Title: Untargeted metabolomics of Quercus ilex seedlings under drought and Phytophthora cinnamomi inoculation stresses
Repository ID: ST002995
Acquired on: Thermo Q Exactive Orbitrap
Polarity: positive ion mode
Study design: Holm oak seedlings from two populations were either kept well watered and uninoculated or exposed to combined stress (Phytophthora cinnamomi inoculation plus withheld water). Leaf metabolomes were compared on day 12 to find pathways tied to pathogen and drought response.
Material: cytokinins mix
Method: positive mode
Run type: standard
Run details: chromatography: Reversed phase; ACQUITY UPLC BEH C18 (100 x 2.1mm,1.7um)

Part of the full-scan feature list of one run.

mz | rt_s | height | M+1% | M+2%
293.2451 | 613 | 1.7e5 | - | -
371.1619 | 614 | 6.9e5 | - | -
109.0758 | 614 | 2.3e5 | - | -
294.8876 | 614 | 1.8e5 | - | -
270.9099 | 615 | 2.5e5 | - | -
293.2083 | 616 | 9.8e5 | - | -
349.1817 | 616 | 2.6e5 | - | -
309.2759 | 616 | 2.4e5 | - | -
89.1152 | 616 | 2.2e5 | - | -
76.0755 | 616 | 2.0e5 | - | -
263.1977 | 617 | 1.4e6 | - | -
336.3102 | 617 | 1.1e6 | - | -
365.2656 | 617 | 1.1e6 | - | -
151.0961 | 617 | 6.1e5 | - | -
241.2158 | 617 | 3.9e5 | - | -
334.2708 | 617 | 3.8e5 | - | -
76.0472 | 617 | 2.4e5 | - | -
363.3098 | 617 | 8.5e5 | - | -
116.9900 | 617 | 8.2e5 | - | -
405.3333 | 617 | 4.2e5 | - | -
133.0395 | 617 | 2.8e5 | - | -
187.0935 | 617 | 2.3e5 | - | -
193.0554 | 617 | 2.0e5 | - | -
600.4670 | 618 | 8.9e5 | - | -
407.3360 | 618 | 5.7e5 | - | -
649.4486 | 618 | 4.7e5 | - | -
644.4935 | 618 | 4.4e5 | - | -
201.0729 | 618 | 2.6e5 | - | -
123.0550 | 618 | 2.1e5 | - | -
605.4223 | 619 | 8.8e5 | - | -
367.2450 | 619 | 5.1e5 | - | -
241.1405 | 619 | 2.5e5 | - | -
200.9734 | 619 | 2.4e5 | - | -
298.3464 | 620 | 6.1e5 | - | -
267.1564 | 620 | 2.2e5 | - | -
475.3050 | 621 | 4.5e5 | - | -
409.7675 | 621 | 3.2e5 | - | -
176.9825 | 621 | 2.6e5 | - | -
284.3307 | 621 | 9.7e5 | - | -
663.4641 | 621 | 7.9e5 | 34 | -
431.2786 | 621 | 7.0e5 | 45 | -
387.2529 | 621 | 5.0e5 | 59 | -
242.2472 | 621 | 4.7e5 | - | -
576.4154 | 621 | 4.5e5 | - | -
289.2732 | 621 | 3.0e5 | - | -
746.5611 | 621 | 2.6e5 | - | -
253.1771 | 621 | 2.5e5 | - | -
217.0466 | 621 | 2.3e5 | - | -
428.8014 | 622 | 7.5e5 | - | -
658.5088 | 622 | 5.6e5 | - | -
295.2626 | 622 | 3.6e5 | - | -
751.5163 | 622 | 3.6e5 | - | -
571.4601 | 622 | 3.1e5 | - | -
365.2399 | 622 | 2.7e5 | - | -
615.4862 | 622 | 2.6e5 | - | -
409.2661 | 623 | 7.0e5 | - | -
453.2923 | 623 | 5.5e5 | 51 | -
707.4903 | 623 | 5.4e5 | - | -
472.8275 | 623 | 5.1e5 | - | -
450.8144 | 623 | 5.0e5 | - | -
702.5347 | 623 | 4.3e5 | - | -
406.7883 | 623 | 4.1e5 | - | -
267.1926 | 623 | 3.0e5 | - | -
241.0287 | 623 | 2.4e5 | - | -
352.3205 | 624 | 1.0e6 | - | -
336.3254 | 624 | 9.0e5 | - | -
262.9921 | 624 | 3.1e5 | - | -
235.1689 | 624 | 2.5e5 | - | -
106.0403 | 624 | 2.2e5 | - | -
332.2791 | 624 | 8.1e5 | - | -
353.2083 | 624 | 6.8e5 | - | -
303.2289 | 624 | 3.4e5 | - | -
230.9658 | 624 | 2.8e5 | - | -
146.0026 | 624 | 2.6e5 | - | -
369.1280 | 624 | 2.4e5 | - | -
424.3623 | 625 | 1.2e6 | - | -
162.9068 | 625 | 3.0e5 | - | -
120.1016 | 625 | 2.1e5 | - | -
361.2341 | 626 | 5.6e5 | - | -
107.0370 | 626 | 2.5e5 | - | -
267.1198 | 626 | 2.2e5 | - | -
267.2289 | 627 | 1.2e6 | - | -
335.2209 | 627 | 1.1e6 | - | -
269.2472 | 627 | 4.7e5 | - | -
560.8706 | 627 | 3.3e5 | - | -
166.9880 | 627 | 3.1e5 | - | -
124.9721 | 627 | 3.0e5 | - | -
160.9527 | 627 | 2.9e5 | - | -
210.0181 | 627 | 2.5e5 | - | -
217.0680 | 627 | 2.4e5 | - | -
144.0629 | 628 | 4.7e5 | - | -
166.0640 | 628 | 2.9e5 | - | -
346.9569 | 628 | 2.6e5 | - | -
223.0936 | 628 | 2.6e5 | - | -
409.1134 | 628 | 2.3e5 | - | -
107.0701 | 628 | 6.4e5 | - | -
149.0342 | 628 | 2.8e5 | - | -
133.0395 | 628 | 2.6e5 | - | -
313.2733 | 629 | 5.1e5 | - | -
167.9824 | 629 | 3.9e5 | - | -
333.2760 | 629 | 3.3e5 | - | -
306.2999 | 629 | 2.9e5 | - | -
155.0006 | 629 | 2.4e5 | - | -
294.8876 | 629 | 2.1e5 | - | -
619.4383 | 630 | 1.3e6 | 30 | -
151.0961 | 630 | 1.1e6 | - | -
614.4828 | 630 | 9.8e5 | 43 | -
421.3516 | 630 | 7.6e5 | - | -
413.2867 | 630 | 5.2e5 | - | -
333.2994 | 630 | 4.7e5 | - | -
457.3128 | 630 | 4.0e5 | - | -
291.2290 | 630 | 3.5e5 | - | -
235.0096 | 630 | 3.0e5 | - | -
167.9879 | 630 | 2.8e5 | - | -
89.0595 | 630 | 2.7e5 | - | -
702.5355 | 630 | 2.7e5 | - | -
465.3777 | 631 | 7.0e5 | - | -
278.9226 | 631 | 2.4e5 | - | -
193.0553 | 631 | 2.4e5 | - | -
159.9688 | 632 | 2.6e5 | - | -
120.9943 | 632 | 2.5e5 | - | -
430.8621 | 632 | 2.1e5 | - | -
247.2416 | 632 | 1.1e6 | - | -
140.9955 | 632 | 3.1e5 | - | -
164.0011 | 632 | 3.1e5 | - | -
251.1248 | 632 | 2.7e5 | - | -
324.2163 | 632 | 2.7e5 | - | -
125.0959 | 633 | 2.5e5 | - | -
223.1299 | 633 | 2.4e5 | - | -
200.9453 | 634 | 2.6e5 | - | -
427.3024 | 635 | 6.0e5 | - | -
309.2761 | 635 | 2.9e5 | - | -
383.2762 | 636 | 7.8e5 | - | -
141.0908 | 636 | 3.1e5 | - | -
217.0680 | 636 | 2.3e5 | - | -
110.0598 | 636 | 2.3e5 | - | -
306.2480 | 636 | 7.1e5 | - | -
405.2029 | 636 | 5.4e5 | - | -
346.9570 | 637 | 2.5e5 | - | -
76.0755 | 637 | 2.2e5 | - | -
273.1668 | 638 | 1.4e6 | - | -
128.1431 | 638 | 2.7e5 | - | -
176.1278 | 638 | 2.5e5 | - | -
147.0843 | 638 | 2.3e5 | - | -
389.2506 | 639 | 4.3e5 | - | -
127.0344 | 639 | 2.9e5 | - | -
133.0395 | 639 | 2.6e5 | - | -
295.2241 | 639 | 3.9e5 | - | -
181.0011 | 639 | 2.6e5 | - | -
160.0452 | 639 | 2.1e5 | - | -
294.8878 | 640 | 2.9e5 | - | -
313.2733 | 640 | 2.9e5 | - | -
397.2919 | 640 | 2.6e5 | - | -
136.0041 | 640 | 2.4e5 | - | -
349.2706 | 640 | 2.3e5 | - | -
633.4532 | 641 | 6.1e5 | - | -
584.4721 | 641 | 5.8e5 | - | -
365.2655 | 641 | 4.7e5 | - | -
395.2760 | 641 | 4.6e5 | - | -
628.4986 | 641 | 3.7e5 | - | -
106.0403 | 641 | 2.4e5 | - | -
452.3937 | 642 | 1.4e6 | - | -
496.4200 | 642 | 1.4e6 | - | -
303.2313 | 642 | 1.4e6 | - | -
540.4462 | 642 | 1.0e6 | - | -
589.4275 | 642 | 9.9e5 | - | -
391.3411 | 642 | 7.8e5 | - | -
151.0961 | 642 | 6.9e5 | - | -
195.1224 | 642 | 2.7e5 | - | -
71.9880 | 642 | 2.3e5 | - | -
351.2862 | 643 | 3.1e5 | - | -
189.0431 | 643 | 3.1e5 | - | -
265.1787 | 643 | 5.0e5 | - | -
161.0958 | 643 | 4.5e5 | - | -
225.9993 | 643 | 2.9e5 | - | -
115.0364 | 643 | 2.9e5 | - | -
217.0467 | 643 | 2.6e5 | - | -
217.0681 | 643 | 2.5e5 | - | -
214.9884 | 643 | 2.3e5 | - | -
195.0651 | 643 | 2.2e5 | - | -
347.2551 | 644 | 4.0e5 | - | -
241.1770 | 644 | 2.7e5 | - | -
152.0457 | 644 | 2.5e5 | - | -
201.0997 | 645 | 2.8e5 | - | -
89.9608 | 645 | 2.4e5 | - | -
107.0002 | 645 | 2.4e5 | - | -
292.2606 | 646 | 9.8e5 | - | -
267.1928 | 646 | 3.0e5 | - | -
160.9527 | 646 | 2.7e5 | - | -
167.9878 | 646 | 2.6e5 | - | -
124.0390 | 647 | 2.8e5 | - | -
285.1670 | 647 | 2.8e5 | - | -
130.0174 | 647 | 2.6e5 | - | -
339.2501 | 647 | 2.5e5 | - | -
150.0081 | 647 | 2.3e5 | - | -
368.4244 | 648 | 1.2e6 | - | -
281.2447 | 648 | 7.0e5 | - | -
340.3934 | 649 | 5.7e5 | - | -
133.0391 | 649 | 2.9e5 | - | -
128.1431 | 649 | 2.6e5 | - | -
133.9613 | 649 | 2.4e5 | - | -
76.0755 | 650 | 4.1e5 | - | -
127.0726 | 650 | 2.9e5 | - | -
241.1042 | 650 | 2.7e5 | - | -
429.3179 | 650 | 2.7e5 | - | -
309.2396 | 650 | 2.4e5 | - | -
116.9813 | 650 | 1.1e6 | - | -
365.3020 | 650 | 1.1e6 | - | -
106.0403 | 651 | 2.8e5 | - | -
289.9247 | 651 | 2.5e5 | - | -
181.0007 | 651 | 2.3e5 | - | -
434.8512 | 651 | 2.3e5 | - | -
365.2657 | 652 | 5.3e5 | - | -
269.2083 | 652 | 3.7e5 | - | -
267.1199 | 652 | 3.4e5 | - | -
237.0739 | 652 | 3.2e5 | - | -
634.8745 | 652 | 2.7e5 | - | -
189.0431 | 652 | 2.6e5 | - | -
104.1068 | 652 | 2.5e5 | - | -
74.0680 | 653 | 4.5e5 | - | -
115.0364 | 653 | 3.2e5 | - | -
199.1689 | 653 | 2.8e5 | - | -
349.1827 | 653 | 2.3e5 | - | -
277.2134 | 653 | 2.1e5 | - | -
164.9904 | 654 | 3.1e5 | - | -
206.9873 | 654 | 2.5e5 | - | -
281.1722 | 654 | 2.2e5 | - | -
116.9899 | 654 | 8.8e5 | - | -
447.2562 | 654 | 4.8e5 | - | -
147.0843 | 654 | 1.9e5 | - | -
295.1875 | 655 | 3.1e5 | - | -
223.1299 | 655 | 3.1e5 | - | -
136.0040 | 655 | 2.6e5 | - | -
124.9721 | 655 | 2.4e5 | - | -
176.9826 | 655 | 2.3e5 | - | -
107.0700 | 655 | 2.2e5 | - | -
331.1582 | 656 | 3.0e5 | - | -
120.9944 | 656 | 2.8e5 | - | -
525.3752 | 658 | 1.3e6 | - | -
197.0060 | 658 | 2.7e5 | - | -
645.5532 | 659 | 1.2e6 | - | -
324.2163 | 660 | 3.8e5 | - | -
112.0755 | 660 | 3.4e5 | - | -
235.0096 | 660 | 2.9e5 | - | -
72.0806 | 660 | 2.4e5 | - | -
156.0264 | 660 | 2.1e5 | - | -
96.0417 | 661 | 2.7e5 | - | -
369.2971 | 661 | 2.6e5 | - | -
133.0395 | 662 | 3.2e5 | - | -
83.0853 | 662 | 2.9e5 | - | -
104.1068 | 662 | 2.8e5 | - | -
164.0010 | 662 | 2.5e5 | - | -
332.2918 | 662 | 1.2e6 | - | -
312.8881 | 662 | 3.3e5 | - | -
346.9569 | 662 | 3.2e5 | - | -
267.1563 | 662 | 2.5e5 | - | -
163.1242 | 662 | 2.3e5 | - | -
217.0743 | 663 | 3.2e5 | - | -
207.0989 | 663 | 3.0e5 | - | -
285.1669 | 663 | 2.8e5 | - | -
405.2594 | 663 | 2.5e5 | - | -
138.0548 | 663 | 2.5e5 | - | -
201.0990 | 664 | 4.3e5 | - | -
267.1927 | 664 | 2.9e5 | - | -
148.9737 | 664 | 2.4e5 | - | -
109.0622 | 664 | 2.3e5 | - | -
176.9223 | 665 | 6.6e5 | - | -
193.1308 | 665 | 3.4e5 | - | -
131.9501 | 665 | 2.6e5 | - | -
241.1043 | 665 | 2.5e5 | - | -
295.1875 | 666 | 3.4e5 | - | -
149.0341 | 667 | 3.4e5 | - | -
251.1248 | 667 | 3.3e5 | - | -
237.0740 | 667 | 2.5e5 | - | -
249.1006 | 667 | 2.5e5 | - | -
331.2083 | 668 | 9.8e5 | - | -
315.1772 | 668 | 3.6e5 | - | -
131.1622 | 668 | 3.0e5 | - | -
120.1016 | 668 | 3.0e5 | - | -
165.0883 | 669 | 2.3e5 | - | -
508.5808 | 670 | 1.2e6 | 37 | -
402.9016 | 670 | 2.8e5 | - | -
312.8882 | 670 | 2.6e5 | - | -
139.9876 | 671 | 3.1e5 | - | -
321.2760 | 671 | 2.4e5 | - | -
136.0040 | 672 | 3.2e5 | - | -
334.9144 | 672 | 2.9e5 | - | -
120.9944 | 672 | 2.8e5 | - | -
268.2710 | 672 | 2.6e5 | - | -
90.0911 | 672 | 3.2e5 | - | -
181.0003 | 672 | 2.4e5 | - | -
72.0806 | 673 | 3.0e5 | - | -
210.0064 | 673 | 2.8e5 | - | -
502.8387 | 673 | 2.3e5 | - | -
408.9186 | 674 | 2.5e5 | - | -
167.9878 | 675 | 3.4e5 | - | -
334.3074 | 676 | 1.2e6 | - | -
267.1928 | 676 | 2.9e5 | - | -
293.9341 | 676 | 2.9e5 | - | -
215.1249 | 676 | 1.3e6 | - | -
267.2678 | 676 | 1.2e6 | - | -
193.0083 | 676 | 2.5e5 | - | -
478.3884 | 677 | 1.0e6 | 34 | -
548.6119 | 677 | 7.6e5 | - | -
719.4477 | 677 | 3.9e5 | - | -
509.2844 | 677 | 3.5e5 | - | -
315.1773 | 677 | 2.8e5 | - | -
138.0664 | 678 | 3.2e5 | - | -
189.0431 | 678 | 2.8e5 | - | -
101.0992 | 678 | 2.7e5 | - | -
133.0395 | 679 | 4.4e5 | - | -
591.2704 | 679 | 2.8e5 | - | -
121.0526 | 679 | 2.6e5 | - | -
420.3182 | 679 | 1.1e6 | - | -
503.2671 | 679 | 3.3e5 | - | -
492.4038 | 679 | 3.1e5 | - | -
361.2341 | 679 | 3.0e5 | - | -
104.1067 | 679 | 3.0e5 | - | -
349.1826 | 679 | 2.9e5 | - | -
253.1770 | 680 | 3.8e5 | - | -
433.3303 | 681 | 4.9e5 | - | -
167.0676 | 681 | 3.2e5 | - | -
249.1837 | 681 | 2.7e5 | - | -
251.1249 | 683 | 3.6e5 | - | -
187.0573 | 683 | 3.1e5 | - | -
385.2916 | 683 | 2.9e5 | - | -
295.1875 | 683 | 2.6e5 | - | -
502.8388 | 683 | 3.8e5 | - | -
167.9824 | 683 | 3.6e5 | - | -
215.9477 | 683 | 3.3e5 | - | -
346.9571 | 683 | 2.8e5 | - | -
116.9900 | 684 | 1.0e6 | - | -
230.9348 | 684 | 3.3e5 | - | -
235.0096 | 685 | 3.1e5 | - | -
200.9733 | 685 | 2.8e5 | - | -
305.2448 | 685 | 2.6e5 | - | -
104.1067 | 686 | 3.5e5 | - | -
120.9943 | 686 | 3.3e5 | - | -
334.9144 | 686 | 3.2e5 | - | -
336.9303 | 686 | 2.8e5 | - | -
155.0007 | 686 | 2.8e5 | - | -
301.1230 | 686 | 2.6e5 | - | -
143.0381 | 686 | 2.6e5 | - | -
267.0323 | 686 | 3.1e5 | - | -
324.2163 | 687 | 3.5e5 | - | -
133.9586 | 687 | 3.5e5 | - | -
262.9068 | 687 | 3.3e5 | - | -
90.0911 | 687 | 3.1e5 | - | -
133.0392 | 689 | 5.0e5 | - | -
331.2084 | 689 | 3.8e5 | - | -
139.0633 | 689 | 3.4e5 | - | -
927.6914 | 689 | 2.7e5 | - | -
449.3594 | 690 | 8.1e5 | - | -
487.3596 | 690 | 4.1e5 | - | -
497.3956 | 690 | 3.6e5 | - | -
230.9347 | 690 | 2.7e5 | - | -
159.9684 | 690 | 3.9e5 | - | -
180.0280 | 690 | 3.4e5 | - | -
281.1720 | 690 | 2.8e5 | - | -
131.1621 | 691 | 3.8e5 | - | -
634.8750 | 692 | 4.3e5 | - | -
193.1309 | 692 | 3.6e5 | - | -
94.0649 | 692 | 2.7e5 | - | -
225.9994 | 692 | 2.7e5 | - | -
251.1249 | 693 | 4.3e5 | - | -
221.9377 | 693 | 3.8e5 | - | -
504.8663 | 693 | 3.1e5 | - | -
424.8448 | 693 | 3.6e5 | - | -
210.0064 | 693 | 3.5e5 | - | -
197.0060 | 693 | 3.0e5 | - | -
133.0392 | 694 | 5.2e5 | - | -
278.8928 | 694 | 3.8e5 | - | -
241.1770 | 694 | 3.2e5 | - | -
123.0994 | 694 | 3.2e5 | - | -
156.0263 | 694 | 3.2e5 | - | -
106.9993 | 694 | 3.0e5 | - | -
213.0730 | 694 | 2.6e5 | - | -
489.2637 | 695 | 3.7e5 | - | -
167.9825 | 695 | 3.5e5 | - | -
293.9342 | 695 | 3.4e5 | - | -
764.8325 | 696 | 2.8e5 | - | -
128.0680 | 696 | 2.7e5 | - | -
179.0674 | 697 | 3.2e5 | - | -
89.9608 | 697 | 2.7e5 | - | -
258.9263 | 697 | 3.1e5 | - | -
331.1582 | 699 | 4.6e5 | - | -
315.1773 | 699 | 2.9e5 | - | -
116.9717 | 700 | 3.4e5 | - | -
349.1826 | 700 | 3.1e5 | - | -
174.9880 | 700 | 5.0e5 | - | -
167.9878 | 700 | 4.2e5 | - | -
193.0082 | 700 | 3.7e5 | - | -
130.0554 | 700 | 3.3e5 | - | -
116.9927 | 700 | 2.9e5 | - | -
252.9167 | 700 | 2.8e5 | - | -
560.8707 | 701 | 1.0e6 | - | -
298.2818 | 701 | 3.3e5 | - | -
124.9722 | 702 | 3.5e5 | - | -
927.6918 | 702 | 3.2e5 | - | -
159.0156 | 703 | 1.0e6 | - | -
